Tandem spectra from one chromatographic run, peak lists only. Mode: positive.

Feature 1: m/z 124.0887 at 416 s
masses: [83.0641, 115.9529, 124.0878]
heights: [1, 1, 100]

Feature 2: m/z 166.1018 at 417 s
masses: [84.0428, 84.9602, 107.0596, 122.0224, 124.0881, 166.0998]
heights: [6, 6, 10, 6, 64, 100]

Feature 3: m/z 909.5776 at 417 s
masses: [152.9638, 164.9308, 204.0965, 205.1374, 226.1582, 295.9121, 313.2820, 315.0081, 317.0648, 346.1779, 408.9293, 467.2899, 495.2367, 498.3074, 568.8501, 581.2426, 628.9664, 631.6944, 659.9518, 714.4630, 742.0242, 777.5654, 778.9926, 863.5685, 865.6033, 905.6306, 906.6274, 909.5756]
heights: [6, 10, 8, 7, 6, 6, 7, 7, 15, 6, 8, 8, 6, 6, 7, 6, 8, 8, 6, 8, 6, 9, 6, 7, 7, 9, 17, 100]

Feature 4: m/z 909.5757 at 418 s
masses: [86.0990, 87.0432, 88.0459, 95.0106, 138.0510, 150.1372, 176.9834, 207.0089, 231.0606, 240.8999, 264.2662, 299.1534, 347.1228, 384.9481, 449.2448, 459.1704, 572.9288, 589.3591, 659.1210, 818.5632, 837.6702, 845.5112, 863.5903, 905.6316, 905.6690, 906.6179, 907.6140, 909.5731]
heights: [7, 14, 11, 10, 8, 7, 7, 8, 8, 8, 7, 7, 7, 12, 8, 8, 10, 8, 10, 9, 9, 10, 9, 11, 8, 9, 21, 100]

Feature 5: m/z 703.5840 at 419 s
masses: [184.0334, 184.0748, 185.0816, 703.5771]
heights: [4, 100, 11, 21]

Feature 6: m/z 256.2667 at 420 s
masses: [81.0609, 88.0417, 88.0771, 96.0907, 102.0955, 102.8967, 103.0366, 105.0707, 107.0854, 123.1149, 130.0882, 144.1078, 145.0694, 149.1319, 162.1135, 163.1215, 181.1237, 181.1491, 198.0806, 204.1245, 219.0648, 256.2656]
heights: [7, 6, 9, 5, 5, 5, 6, 5, 8, 5, 5, 5, 5, 5, 3, 5, 8, 5, 3, 5, 6, 100]

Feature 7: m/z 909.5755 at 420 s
masses: [87.0450, 195.9793, 198.9777, 204.0903, 232.9620, 250.9244, 252.8954, 281.0418, 300.3308, 339.2860, 355.2140, 397.3672, 455.9724, 462.1972, 465.2322, 509.7979, 546.7506, 579.5532, 617.1991, 641.2900, 810.6732, 859.8281, 863.5679, 869.0335, 905.5833, 905.6313, 906.6307, 909.5820]
heights: [16, 10, 6, 9, 7, 6, 6, 8, 11, 6, 6, 12, 8, 6, 6, 6, 6, 6, 10, 6, 6, 7, 11, 6, 13, 15, 8, 100]

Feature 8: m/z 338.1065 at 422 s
masses: [125.0340, 133.0321, 137.0565, 141.1641, 163.1541, 170.1288, 213.0911, 228.8816, 231.2137, 237.1120, 254.2539, 254.9853, 255.0718, 282.2784, 319.2472, 321.3210, 322.3180, 327.2682, 328.1758, 335.0170, 338.1104]
heights: [7, 10, 6, 9, 15, 5, 6, 5, 5, 7, 5, 5, 5, 6, 10, 6, 10, 10, 8, 5, 100]

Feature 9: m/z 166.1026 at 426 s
masses: [80.9480, 82.0278, 102.9725, 107.0606, 108.0605, 123.8302, 124.0580, 124.0888, 125.0320, 125.0731, 125.0893, 143.9694, 143.9943, 148.0876, 151.0986]
heights: [7, 6, 7, 8, 5, 7, 7, 100, 10, 14, 13, 9, 13, 11, 6]

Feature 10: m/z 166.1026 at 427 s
masses: [124.0885, 125.0757, 130.0421, 151.0107, 166.0987]
heights: [100, 18, 8, 5, 76]

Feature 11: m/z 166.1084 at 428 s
masses: [84.9583, 123.0453, 124.0884, 125.0873, 125.9868, 138.1017, 139.0888, 148.0601, 148.0875]
heights: [10, 6, 100, 7, 7, 5, 10, 7, 10]

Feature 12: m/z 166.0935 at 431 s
masses: [80.9445, 84.0315, 84.0447, 115.9615, 124.0871, 125.0773, 143.9977, 149.0852]
heights: [8, 5, 6, 7, 100, 9, 5, 5]

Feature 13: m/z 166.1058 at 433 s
masses: [84.9572, 95.0199, 108.0567, 124.0884, 125.0836, 143.9748, 148.0881, 149.0556, 149.0926, 150.0666]
heights: [11, 6, 7, 100, 15, 7, 5, 6, 7, 8]

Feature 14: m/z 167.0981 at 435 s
masses: [85.0288, 110.0864, 124.0887, 125.0843, 151.0535]
heights: [7, 6, 100, 12, 6]

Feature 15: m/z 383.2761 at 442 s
masses: [80.9451, 115.0775, 119.0213, 126.0309, 133.0685, 223.1326, 237.1181, 341.2404, 363.7758, 381.1338, 381.2757]
heights: [91, 56, 91, 85, 62, 59, 56, 59, 59, 100, 65]

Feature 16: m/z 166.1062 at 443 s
masses: [84.9582, 105.0338, 124.0882, 125.0729, 125.0912, 129.0713, 148.0977, 151.0142]
heights: [5, 5, 100, 11, 19, 6, 7, 5]

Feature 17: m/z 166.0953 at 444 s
masses: [81.0420, 83.0585, 84.0466, 84.9625, 85.0327, 87.9314, 123.9977, 124.0490, 124.0881, 125.0746, 125.0925, 126.0867, 133.9730, 149.0931, 166.0985]
heights: [5, 4, 8, 6, 4, 4, 5, 4, 66, 3, 3, 3, 3, 3, 100]

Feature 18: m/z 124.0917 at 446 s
masses: [81.0693, 83.0341, 83.0590, 96.0393, 107.0594, 116.9490, 120.9470, 124.0882]
heights: [1, 1, 3, 1, 2, 1, 1, 100]

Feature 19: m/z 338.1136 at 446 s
masses: [86.0561, 115.0763, 184.0749, 195.1030, 214.1190, 322.0961, 336.0923, 336.1968]
heights: [65, 100, 62, 59, 68, 56, 68, 53]

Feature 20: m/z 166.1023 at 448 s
masses: [83.0607, 124.0880, 125.0847, 125.9837, 148.0891, 150.0197, 166.0994]
heights: [4, 100, 18, 7, 4, 6, 63]

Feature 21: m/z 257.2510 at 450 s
masses: [82.0770, 83.0466, 85.0285, 85.1001, 87.9624, 89.0576, 93.0690, 95.0874, 97.1047, 105.0699, 107.0609, 107.0891, 111.0808, 119.0863, 121.1008, 122.1074, 125.0972, 129.0979, 139.1119, 145.1199, 161.1201, 162.1159, 173.9192, 191.0895, 195.1398, 242.1546, 257.2540]
heights: [7, 7, 4, 4, 6, 7, 4, 7, 6, 7, 6, 7, 4, 4, 11, 4, 8, 5, 7, 6, 4, 4, 5, 5, 5, 9, 100]

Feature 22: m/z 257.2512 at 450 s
masses: [75.0355, 83.0849, 85.0939, 86.1050, 89.0592, 97.0664, 99.0768, 103.0673, 104.9976, 107.0905, 116.1503, 119.0889, 131.1090, 135.1138, 139.1121, 149.1208, 159.1374, 167.1433, 198.9946, 219.2101, 240.2765, 257.2513]
heights: [8, 13, 10, 8, 16, 15, 5, 8, 7, 8, 5, 7, 5, 6, 5, 7, 14, 5, 6, 5, 5, 100]

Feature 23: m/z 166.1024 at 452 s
masses: [80.9480, 107.0480, 107.0614, 110.0689, 124.0874, 125.0756, 125.0915, 148.0978, 149.0713, 166.0997]
heights: [4, 6, 5, 4, 48, 6, 7, 6, 3, 100]

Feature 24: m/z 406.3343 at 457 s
masses: [84.0681, 111.0821, 114.0504, 117.9519, 119.0909, 142.9438, 149.1385, 166.0871, 184.0763, 230.7700, 243.0990, 265.1061, 284.1053, 288.0995, 293.2116, 335.3557, 347.0981, 360.3258, 389.1859, 406.3375]
heights: [8, 5, 6, 7, 8, 7, 7, 6, 6, 6, 6, 5, 8, 6, 7, 8, 9, 19, 10, 100]

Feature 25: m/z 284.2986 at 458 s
masses: [80.9418, 102.0884, 116.1118, 130.1208, 140.0699, 143.0961, 161.0912, 166.1689, 183.1679, 189.0169, 216.9299, 225.1209, 228.2414, 247.1536, 247.2473, 260.1300, 284.2996]
heights: [6, 5, 3, 3, 4, 3, 4, 4, 4, 4, 4, 5, 3, 4, 11, 5, 100]

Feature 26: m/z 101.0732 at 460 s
masses: [83.0847, 84.0890, 101.0716]
heights: [5, 5, 100]

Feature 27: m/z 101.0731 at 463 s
masses: [100.0809, 100.1125, 101.0723, 101.1156]
heights: [7, 23, 100, 7]

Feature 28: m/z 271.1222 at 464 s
masses: [85.1003, 101.0439, 125.1020, 133.0787, 142.9506, 148.0677, 173.0903, 190.0991, 193.9687, 226.1589, 230.1446, 237.1537]
heights: [23, 15, 21, 18, 34, 31, 23, 21, 25, 23, 100, 21]

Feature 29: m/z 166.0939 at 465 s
masses: [84.0437, 107.0642, 120.0809, 123.0424, 124.0887, 125.0767, 125.0949, 148.0872, 149.1061]
heights: [9, 8, 5, 7, 100, 9, 9, 6, 8]

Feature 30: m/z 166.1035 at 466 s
masses: [84.0456, 107.0671, 124.0882, 125.0723, 145.0234, 148.0890, 150.0672, 166.0999]
heights: [7, 7, 93, 12, 4, 11, 4, 100]

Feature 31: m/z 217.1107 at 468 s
masses: [171.9548, 172.0845, 180.1132, 217.1095]
heights: [9, 5, 5, 100]

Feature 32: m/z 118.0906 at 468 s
masses: [94.9449, 118.0875]
heights: [3, 100]

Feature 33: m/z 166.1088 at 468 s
masses: [124.0884, 125.0677, 125.0870, 137.0836, 147.0855, 149.0850]
heights: [100, 5, 5, 7, 5, 5]

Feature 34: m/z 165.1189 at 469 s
masses: [80.8861, 80.9485, 83.0648, 84.0419, 107.0637, 115.1309, 123.0894, 124.0893, 125.0817, 132.0681, 148.0940, 165.1150]
heights: [12, 5, 10, 7, 9, 9, 12, 100, 16, 7, 16, 22]

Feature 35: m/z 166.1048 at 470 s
masses: [124.0879, 125.0781]
heights: [100, 6]

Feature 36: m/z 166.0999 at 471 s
masses: [84.0435, 107.0561, 123.0989, 124.0889, 125.0735, 166.0997]
heights: [7, 4, 4, 100, 4, 98]

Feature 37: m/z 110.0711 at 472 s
masses: [82.0638, 88.0047, 97.0105, 98.0028, 106.0161, 110.0737]
heights: [7, 27, 29, 15, 20, 100]

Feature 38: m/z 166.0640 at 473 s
masses: [85.0358, 124.0883, 125.0704, 125.0900, 151.0116, 164.1284]
heights: [6, 100, 12, 8, 4, 4]

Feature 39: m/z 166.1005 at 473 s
masses: [84.0450, 124.0886, 125.0760, 125.0943, 148.0918, 166.1020]
heights: [11, 65, 6, 7, 12, 100]

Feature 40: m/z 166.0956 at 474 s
masses: [83.0594, 123.0926, 124.0666, 124.0890, 125.0778, 126.0762, 148.0812]
heights: [4, 4, 7, 100, 11, 5, 4]

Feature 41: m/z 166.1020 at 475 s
masses: [107.0591, 123.0940, 124.0887, 125.0833, 149.0778, 166.1006]
heights: [4, 3, 76, 12, 3, 100]

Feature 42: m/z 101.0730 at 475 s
masses: [83.0869, 101.0714]
heights: [16, 100]

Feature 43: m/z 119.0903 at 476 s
masses: [77.9405, 119.0919]
heights: [100, 61]

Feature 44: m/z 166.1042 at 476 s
masses: [84.0437, 85.0396, 87.0705, 122.0828, 123.0953, 124.0888, 125.0857, 137.1093, 140.0822, 148.0904, 149.0900, 151.0123, 166.1006]
heights: [9, 5, 4, 3, 8, 44, 14, 5, 6, 8, 8, 4, 100]

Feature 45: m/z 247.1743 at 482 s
masses: [107.9698, 124.0885, 125.0847, 138.0424, 148.0881, 150.0962, 164.0798, 165.0300, 185.8931, 189.1063, 191.1266, 214.1000, 217.0593, 221.1390, 245.1202, 247.1768]
heights: [7, 100, 12, 14, 5, 9, 7, 5, 6, 7, 7, 6, 5, 7, 5, 26]

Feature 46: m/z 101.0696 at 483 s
masses: [83.0802, 101.0723]
heights: [10, 100]

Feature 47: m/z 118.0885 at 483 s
masses: [117.1093, 117.9519, 117.9775, 118.0882, 118.1198]
heights: [4, 9, 5, 100, 15]

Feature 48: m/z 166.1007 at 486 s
masses: [83.0592, 107.0609, 124.0884, 125.0734, 125.0914, 166.0998]
heights: [6, 8, 96, 14, 28, 100]

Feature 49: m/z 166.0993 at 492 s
masses: [84.0458, 124.0891, 125.0761, 148.0915, 150.0705, 166.1006]
heights: [3, 57, 8, 4, 5, 100]

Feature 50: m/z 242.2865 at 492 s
masses: [134.0709, 140.9588, 152.9614, 185.0812, 188.0860, 225.1544, 242.2894]
heights: [6, 6, 6, 5, 6, 10, 100]

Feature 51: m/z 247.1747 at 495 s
masses: [83.0607, 87.9786, 124.0900, 125.0918, 137.0880, 189.1136, 202.1373, 207.1526, 218.1341, 228.2366, 229.1438]
heights: [11, 7, 100, 10, 7, 5, 5, 7, 5, 6, 4]

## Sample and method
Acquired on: impact
Method: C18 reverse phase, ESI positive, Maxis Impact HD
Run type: blank
Study: Malawi Legume Study
Keywords: Stool, metabolomics
Accession: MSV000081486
